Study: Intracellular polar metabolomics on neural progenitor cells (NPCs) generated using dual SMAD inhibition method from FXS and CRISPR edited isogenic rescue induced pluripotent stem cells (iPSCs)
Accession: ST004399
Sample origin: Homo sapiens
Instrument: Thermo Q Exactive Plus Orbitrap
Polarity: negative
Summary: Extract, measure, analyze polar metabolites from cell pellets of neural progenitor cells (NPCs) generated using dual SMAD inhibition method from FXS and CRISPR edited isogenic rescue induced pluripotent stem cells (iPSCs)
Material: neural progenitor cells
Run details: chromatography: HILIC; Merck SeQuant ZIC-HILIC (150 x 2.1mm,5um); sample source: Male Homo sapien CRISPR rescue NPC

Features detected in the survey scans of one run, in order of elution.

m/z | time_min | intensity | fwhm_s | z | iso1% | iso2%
152.970 | 14.57 | 8.3e4 | 227 | - | - | -
94.992 | 14.59 | 6.5e5 | 7 | - | - | -
89.013 | 14.59 | 9.8e4 | 9 | - | - | -
172.051 | 14.59 | 7.3e4 | 48 | - | - | -
203.093 | 14.59 | 7.2e4 | 16 | - | - | -
172.965 | 14.64 | 9.5e4 | 29 | - | - | -
172.950 | 14.66 | 1.0e5 | 22 | - | - | -
134.052 | 14.66 | 1.0e5 | 12 | - | - | -
134.052 | 14.74 | 1.0e5 | 14 | - | - | -
152.001 | 14.74 | 8.1e4 | 12 | - | - | -
123.901 | 14.81 | 1.3e5 | 82 | - | - | -
158.126 | 14.81 | 8.2e4 | 236 | - | - | -
95.012 | 14.83 | 1.4e5 | 80 | - | - | -
118.021 | 14.83 | 1.0e5 | 104 | - | - | -
105.935 | 14.91 | 1.3e5 | 69 | - | - | -
74.992 | 14.93 | 4.9e5 | 38 | - | - | -
172.949 | 14.93 | 9.9e4 | 78 | - | - | -
150.055 | 14.95 | 8.6e4 | 110 | - | - | -
114.935 | 15.00 | 1.0e5 | 72 | - | - | -
96.055 | 15.00 | 8.0e4 | 7 | - | - | -
74.992 | 15.03 | 4.8e5 | 32 | - | - | -
172.965 | 15.03 | 8.1e4 | 7 | - | - | -
94.976 | 15.05 | 1.3e5 | 7 | - | - | -
134.041 | 15.05 | 9.7e4 | 26 | - | - | -
185.046 | 15.05 | 8.2e4 | 20 | - | - | -
158.071 | 15.05 | 8.1e4 | 17 | - | - | -
146.054 | 15.05 | 7.7e4 | 42 | - | - | -
177.041 | 15.05 | 7.6e4 | 14 | - | - | -
131.044 | 15.12 | 7.4e4 | 93 | - | - | -
133.050 | 15.17 | 5.1e5 | 10 | 1 | 18 | -
119.060 | 15.17 | 1.1e5 | 14 | - | - | -
172.051 | 15.17 | 1.1e5 | 10 | - | - | -
151.061 | 15.17 | 1.1e5 | 14 | - | - | -
177.041 | 15.17 | 9.1e4 | 14 | - | - | -
153.030 | 15.17 | 8.4e4 | 23 | - | - | -
217.073 | 15.17 | 8.2e4 | 14 | - | - | -
190.061 | 15.17 | 8.0e4 | 6 | - | - | -
172.964 | 15.17 | 7.9e4 | 7 | - | - | -
199.073 | 15.17 | 7.5e4 | 14 | - | - | -
84.019 | 15.24 | 8.3e4 | 9 | - | - | -
94.982 | 15.27 | 1.3e5 | 10 | - | - | -
134.052 | 15.27 | 9.2e4 | 7 | - | - | -
133.050 | 15.29 | 4.8e5 | 16 | - | - | -
203.093 | 15.29 | 1.2e5 | 14 | - | - | -
141.029 | 15.29 | 8.1e4 | 16 | - | - | -
94.040 | 15.29 | 7.6e4 | 7 | - | - | -
640.836 | 15.30 | 8.0e4 | 178 | - | - | -
82.945 | 15.36 | 7.7e4 | 22 | - | - | -
163.049 | 15.36 | 7.6e4 | 108 | - | - | -
562.858 | 15.39 | 2.7e5 | 159 | - | - | -
152.001 | 15.41 | 1.0e5 | 13 | - | - | -
194.902 | 15.44 | 7.3e4 | 13 | - | - | -
133.050 | 15.48 | 5.6e5 | 20 | 1 | 17 | -
486.877 | 15.48 | 1.7e5 | 127 | - | - | -
94.976 | 15.48 | 1.5e5 | 10 | - | - | -
203.057 | 15.48 | 1.3e5 | 14 | - | - | -
146.054 | 15.48 | 1.2e5 | 16 | - | - | -
217.073 | 15.48 | 1.2e5 | 13 | - | - | -
151.061 | 15.48 | 1.2e5 | 25 | - | - | -
172.051 | 15.48 | 1.1e5 | 13 | - | - | -
165.077 | 15.48 | 1.1e5 | 10 | - | - | -
162.078 | 15.48 | 1.0e5 | 54 | - | - | -
134.041 | 15.48 | 1.0e5 | 17 | - | - | -
148.961 | 15.48 | 9.4e4 | 189 | - | - | -
180.077 | 15.48 | 8.8e4 | 22 | - | - | -
176.082 | 15.48 | 8.8e4 | 40 | - | - | -
134.042 | 15.48 | 8.8e4 | 6 | - | - | -
117.045 | 15.48 | 8.7e4 | 13 | - | - | -
182.046 | 15.48 | 7.9e4 | 10 | - | - | -
126.030 | 15.48 | 7.5e4 | 17 | - | - | -
407.902 | 15.51 | 5.5e5 | 168 | - | - | -
89.013 | 15.51 | 1.2e5 | 16 | - | - | -
191.093 | 15.51 | 9.4e4 | 33 | - | - | -
134.053 | 15.53 | 8.5e4 | 13 | - | - | -
125.043 | 15.53 | 7.3e4 | 33 | - | - | -
563.858 | 15.56 | 9.0e4 | 114 | - | - | -
94.992 | 15.58 | 8.6e5 | 58 | - | - | -
133.051 | 15.58 | 5.2e5 | 12 | - | - | -
135.066 | 15.58 | 1.1e5 | 40 | - | - | -
199.073 | 15.58 | 8.0e4 | 13 | - | - | -
123.030 | 15.58 | 7.5e4 | 13 | - | - | -
218.068 | 15.58 | 7.4e4 | 25 | - | - | -
118.003 | 15.58 | 7.2e4 | 13 | - | - | -
74.992 | 15.61 | 4.7e5 | 12 | - | - | -
134.041 | 15.63 | 8.9e4 | 6 | - | - | -
408.899 | 15.70 | 3.6e5 | 156 | - | - | -
466.870 | 15.70 | 1.8e5 | 159 | 1 | 26 | -
104.024 | 15.70 | 1.0e5 | 27 | - | - | -
76.003 | 15.70 | 8.9e4 | 32 | - | - | -
84.019 | 15.70 | 8.2e4 | 32 | - | - | -
143.914 | 15.70 | 7.4e4 | 12 | - | - | -
79.029 | 15.73 | 8.8e4 | 23 | - | - | -
120.019 | 15.75 | 1.9e5 | 38 | - | - | -
147.030 | 15.75 | 1.8e5 | 10 | - | - | -
135.019 | 15.75 | 1.4e5 | 46 | - | - | -
177.041 | 15.75 | 1.3e5 | 22 | - | - | -
132.019 | 15.75 | 1.2e5 | 55 | - | - | -
161.082 | 15.75 | 1.2e5 | 22 | - | - | -
172.051 | 15.75 | 1.1e5 | 10 | - | - | -
137.046 | 15.75 | 1.0e5 | 12 | - | - | -
213.078 | 15.75 | 1.0e5 | 22 | - | - | -
218.068 | 15.75 | 1.0e5 | 9 | - | - | -
165.077 | 15.75 | 9.4e4 | 12 | - | - | -
165.041 | 15.75 | 8.5e4 | 17 | - | - | -
118.003 | 15.75 | 8.5e4 | 9 | - | - | -
199.073 | 15.75 | 8.4e4 | 20 | - | - | -
219.088 | 15.75 | 8.2e4 | 17 | - | - | -
126.030 | 15.75 | 7.6e4 | 9 | - | - | -
215.093 | 15.75 | 7.5e4 | 6 | - | - | -
253.084 | 15.75 | 7.3e4 | 9 | - | - | -
167.057 | 15.75 | 7.2e4 | 9 | - | - | -
211.073 | 15.77 | 9.1e4 | 52 | - | - | -
133.050 | 15.80 | 5.0e5 | 16 | - | - | -
485.880 | 15.85 | 2.4e5 | 152 | - | - | -
544.848 | 15.85 | 1.0e5 | 156 | - | - | -
134.041 | 15.85 | 9.2e4 | 10 | - | - | -
388.892 | 15.89 | 1.9e5 | 156 | - | - | -
273.891 | 15.89 | 1.3e5 | 113 | - | - | -
134.051 | 15.89 | 1.0e5 | 29 | - | - | -
194.896 | 15.92 | 8.9e4 | 30 | - | - | -
133.051 | 15.94 | 4.4e5 | 16 | - | - | -
79.029 | 15.94 | 7.9e4 | 9 | - | - | -
94.003 | 15.97 | 1.8e5 | 10 | - | - | -
194.898 | 15.97 | 1.1e5 | 9 | - | - | -
194.914 | 15.97 | 9.2e4 | 9 | - | - | -
144.029 | 15.97 | 7.2e4 | 41 | - | - | -
133.050 | 16.11 | 4.6e5 | 7 | - | - | -
94.003 | 16.11 | 2.6e5 | 6 | - | - | -
134.041 | 16.11 | 1.1e5 | 29 | - | - | -
151.062 | 16.11 | 9.3e4 | 6 | - | - | -
154.061 | 16.11 | 9.1e4 | 7 | - | - | -
194.896 | 16.16 | 1.2e5 | 22 | - | - | -
116.923 | 16.18 | 9.4e4 | 29 | - | - | -
137.046 | 16.23 | 1.0e5 | 14 | - | - | -
134.051 | 16.23 | 1.0e5 | 19 | - | - | -
135.067 | 16.23 | 9.5e4 | 13 | - | - | -
116.923 | 16.28 | 8.7e4 | 20 | - | - | -
141.029 | 16.35 | 7.6e4 | 22 | - | - | -
